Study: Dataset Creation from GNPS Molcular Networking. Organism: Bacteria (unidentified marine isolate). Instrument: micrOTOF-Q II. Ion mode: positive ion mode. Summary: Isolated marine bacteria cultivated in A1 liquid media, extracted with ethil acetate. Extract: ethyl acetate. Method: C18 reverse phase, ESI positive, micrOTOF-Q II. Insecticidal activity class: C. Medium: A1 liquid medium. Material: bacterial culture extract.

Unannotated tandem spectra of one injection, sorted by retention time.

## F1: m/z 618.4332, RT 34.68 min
> 25 %: 254.1361,309.2001,323.2221,333.1837,336.2449,341.3406,342.3499,353.2191,358.2674,385.3578,386.3619,399.2440,402.2684,459.2882,483.2660,525.2756,564.3557,571.4109,609.4204,613.3452,614.3306,615.4431,616.4365. 5–25 %: 569.2894.

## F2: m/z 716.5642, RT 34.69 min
> 25 %: 573.3961,716.5613. 5–25 %: 133.0860,275.2258,283.2795,291.2293,574.3948,699.5264,700.5322. ≤ 5 %: 99.0677,100.0325,106.0701,136.0775,150.1086,273.2057,286.0128,320.0818,323.2048,324.2098,369.4080,385.1601,443.2539,483.1609,529.3705,551.5082,571.4364,575.3892,714.7943.

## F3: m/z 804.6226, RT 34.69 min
> 25 %: 91.0525,105.0721,106.0711,122.0624,276.1572,279.7164,284.2629,285.7099,289.2507,291.2231,307.7291,339.2231,349.2216,352.2559,375.1847,377.1703,425.3542,536.3671,590.5465,645.3674,661.4453,661.5784,687.7915,714.0811,782.5208,787.5750,787.8108,788.6066.

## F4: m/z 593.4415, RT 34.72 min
> 25 %: 133.0804,287.1646,299.2915,309.1916,310.3127,314.8574,325.2640,341.3434,353.2038,365.2977,368.3301,377.2123,385.3522,397.2494,421.2358,463.2556,481.2705,525.3244,528.3899,569.3263,573.3991,579.4896,585.4065,590.4320,590.5561,591.3885,591.5367. 5–25 %: 557.4127.

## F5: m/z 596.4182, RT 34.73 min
> 25 %: 276.1431,309.1871,327.1922,341.3461,342.3477,353.2169,377.2041,385.3690,421.2357,461.2523,466.3388,525.2746,569.3180,579.4861,594.5872. 5–25 %: 286.2667,297.3120,305.2431,314.7631,358.7892,379.7168,397.2559,460.2834,485.3432,529.3537,574.4099,581.3918.

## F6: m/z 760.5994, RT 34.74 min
> 25 %: 133.0822,491.2775,617.4214,618.4197,743.5632,744.5715,757.6039,758.6134. 5–25 %: 105.0608,110.0569,121.0686,249.1657,275.2332,300.0547,340.2243,417.3714,418.3738,423.2926,429.2810,485.3751,492.2787,500.0663,506.1275,511.3707,704.0901,726.3212,745.0283,745.5847.

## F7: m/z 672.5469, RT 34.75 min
> 25 %: 529.3720,530.3763. 5–25 %: 121.0619,283.2571,291.2247,335.2502,403.2297,404.2292,531.3684,655.5122,655.6879,656.5191,670.5968. ≤ 5 %: 105.0599,120.0793,270.2371,284.1410,310.1859,327.1638,349.1744,416.3271,459.2827,511.4281,531.1371,558.4623,637.5772,657.5843,669.5126.

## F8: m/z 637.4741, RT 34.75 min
> 25 %: 301.2708,623.4981,634.4659,635.4525. 5–25 %: 107.0885,117.0890,121.0801,302.2905,319.2849,333.7719,341.3475,342.3364,353.2207,358.2484,359.3187,397.2440,400.1151,417.3545,502.7945,505.3026,569.3031,606.3483,617.3944,618.4197,624.5034,634.6845,634.8852,635.6188.

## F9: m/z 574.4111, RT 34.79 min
> 25 %: 283.1753,311.3262,334.1863,377.2094,421.2363,463.2474,466.2749,479.2421,514.4138,529.3898,557.4872,559.4818,569.3240,572.4871. 5–25 %: 103.0410,117.0947,338.1910,375.2058,378.2001,380.2957,383.2689,422.2643,439.8065,465.2640,559.3452.

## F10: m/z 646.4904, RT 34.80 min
> 25 %: 646.4836. 5–25 %: 644.4642. ≤ 5 %: 280.1880,283.1700,284.1143,291.1983,323.2758,338.2137,345.1995,367.2285,371.2082,423.3434,439.3320,441.5410,459.2772,464.3421,509.3134,512.3762,546.3177,558.4584,559.4429,564.3228,571.2750,583.4606,606.8795,609.4686,632.4598,644.6458.

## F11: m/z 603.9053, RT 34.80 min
> 25 %: 601.4643. 5–25 %: 101.0672,111.0808,130.1569,133.0938,253.3051,262.1434,269.2370,289.2493,311.3287,313.2339,357.2367,369.3755,403.3156,407.3328,428.4069,430.2683,487.3018,519.4179,524.3698,549.4789,564.4301,567.2746,577.1246,585.2976,586.5286,589.2888,603.9069.

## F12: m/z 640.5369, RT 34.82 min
> 25 %: 301.2723,640.5343. 5–25 %: 359.3083. ≤ 5 %: 115.0722,127.1441,131.0611,133.0830,289.1548,299.2902,302.2752,303.2661,319.2860,324.2118,341.3348,360.3166,389.2599,417.3756,418.3643,469.2961,623.5124,624.5133,626.5148,627.4612,637.3727,637.5301,637.9780,638.4430,638.6506.

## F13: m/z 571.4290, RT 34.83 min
> 25 %: 111.1038,133.0844,177.1148,265.1625,283.1638,309.1841,327.1947,336.7617,341.3463,342.3511,370.7472,371.2271,377.2060,382.2818,385.2505,385.3616,421.2365,428.2664,455.3419,481.2644,486.2757,491.4273,525.3120,553.4371,557.4197,568.5684,569.3077,569.4882.

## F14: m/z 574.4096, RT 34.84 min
> 25 %: 113.0580,269.2481,283.1700,309.2013,334.1945,336.2487,371.2194,377.2247,405.3615,419.2018,421.2329,422.2428,428.2979,447.3952,455.3405,469.3445,471.3404,513.3851,514.2327,523.2513,525.2877,545.3512,547.3428,551.2857,569.3279,570.3374,572.4189,572.5514.

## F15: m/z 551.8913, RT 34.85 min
> 25 %: 285.2802,298.3406,343.3136,377.2203. 5–25 %: 89.0568,97.0975,105.0629,133.0815,283.1643,296.3422,297.3095,333.1883,341.3386,342.3386,344.3152,378.2112,421.2461,464.2620,469.3379,471.3149,481.2922,507.2900,525.2670,529.3790,535.4520,549.5355.

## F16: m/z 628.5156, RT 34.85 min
> 25 %: 485.3473,628.5082. 5–25 %: 359.2052,486.3473,487.3370,611.4778,612.4989,626.4668. ≤ 5 %: 92.0492,104.0570,119.0397,121.0581,261.2214,272.1548,291.2404,307.9938,322.0588,335.2506,355.2271,373.2416,390.3135,397.2916,403.1028,431.1074,601.2703,625.5766,626.6678,626.8293.

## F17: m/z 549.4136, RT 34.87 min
> 25 %: 297.3146,298.3432,385.3623,546.4402,547.3497. 5–25 %: 117.0907,134.1019,283.1643,284.1788,285.2782,296.3323,299.3602,309.1895,333.1958,341.3380,343.3193,377.2076,397.2325,406.7488,421.2513,443.2791,513.3655,525.2748,535.4744.

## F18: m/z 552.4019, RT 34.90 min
> 25 %: 550.6294. 5–25 %: 133.0835,283.1715,285.2733,298.3438,343.3122,377.2110,535.4641. ≤ 5 %: 134.0814,284.2132,296.3303,333.1676,336.2601,341.3397,351.1866,353.2135,385.3580,406.2493,418.2259,421.2377,427.2958,525.2708,536.4509,547.3643,549.3293.

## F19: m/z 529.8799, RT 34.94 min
> 25 %: 89.0514,102.1277,104.9944,117.0977,120.0592,283.1731,309.1801,332.1632,336.2575,341.3379,364.3131,373.2011,384.7382,385.2836,397.2361,402.2414,422.2574,427.2859,460.3862,463.2367,481.2607,483.4124,485.3669,511.4200,525.2687,526.2933,527.2917,527.5164.

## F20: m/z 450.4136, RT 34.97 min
> 25 %: 285.2785,343.3182. 5–25 %: 111.1117,127.1437,131.1050,132.1024,147.1004,270.2534,286.2741,344.3261,433.3753,434.3857,448.3859. ≤ 5 %: 89.0500,99.1143,106.0668,113.1262,242.0968,283.2132,293.3457,299.2886,322.2474,337.2360,345.3195,350.2978,355.3301,419.3828,431.3486.

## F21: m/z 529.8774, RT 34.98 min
> 25 %: 93.0677,421.2374,525.2932,527.4293. 5–25 %: 131.1569,139.1416,264.1593,311.2936,327.1902,345.2356,362.7114,377.2036,391.1894,401.2240,441.2892,473.2807,485.3368,486.8189,496.3116,503.2800,510.4055,526.2973.

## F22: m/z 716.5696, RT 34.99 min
> 25 %: 573.3971,699.5316,716.5613. 5–25 %: 447.2558,574.3974,700.5344. ≤ 5 %: 89.0553,119.0856,121.0804,133.0836,265.1656,273.2240,275.2291,289.2307,291.2287,301.8870,335.2592,359.2068,417.3731,485.3508,529.3796,530.3578,575.4025,627.0259,680.2864,701.5977,702.5613,714.4927.

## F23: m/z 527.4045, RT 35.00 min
> 25 %: 102.1226,106.0397,107.0813,130.1613,133.0788,283.1774,283.2697,307.8051,309.1967,326.3054,327.1982,328.2090,330.2100,331.1657,333.1874,367.2574,371.2307,393.2266,400.3153,427.2473,437.2413,481.2469,481.8236,503.3162,509.4524,524.5049,525.3753.

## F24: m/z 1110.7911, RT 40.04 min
> 25 %: 430.9129,566.8869,838.8375. 5–25 %: 158.9631,431.9117,702.8602,839.8432,974.8100. ≤ 5 %: 294.9399,471.9412,567.8811,703.8569.

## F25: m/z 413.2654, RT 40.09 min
> 25 %: 413.2686. 5–25 %: 113.0572,116.0804,251.1339,269.2326,272.2426,280.1406,289.2456,296.8063,300.9642,301.1520,302.1366,313.2408,334.2534,371.1509,371.2933. ≤ 5 %: 239.9579,400.7167,411.0586,411.2337,411.3691.

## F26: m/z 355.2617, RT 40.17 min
> 25 %: 108.0448,158.9817,261.1010,267.0699,272.8749,279.2245,282.0237,321.2540,326.1203,331.9159,337.2667,352.1815,352.9966,353.2999. 5–25 %: 294.1132,321.7123.

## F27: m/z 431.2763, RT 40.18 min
> 25 %: 158.9744,273.1714,274.9281,295.2014,301.1358,317.2029,342.0822,401.1268. 5–25 %: 265.0088,276.3319,290.8036,295.0340,299.9689,327.0305,335.3402,337.1745,353.0214,369.7579,391.1645. ≤ 5 %: 298.3193.

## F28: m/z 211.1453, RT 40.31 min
> 25 %: 98.0569,114.0912,115.0513,138.1262. 5–25 %: 95.0785,107.1105,109.0870,117.0574,121.0655,123.0860,125.0629,128.0722,137.0686,165.1541,169.1256,183.1567. ≤ 5 %: 96.0873,97.9868.

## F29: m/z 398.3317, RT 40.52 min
> 25 %: 98.8618,128.0977,266.0795,270.0306,273.0280,274.1186,284.9380,296.0275,303.9453,309.0739,310.1133,326.0741,334.8925,339.0330,358.0638,370.0682,380.4503,383.4602. 5–25 %: 262.9389,322.3548.
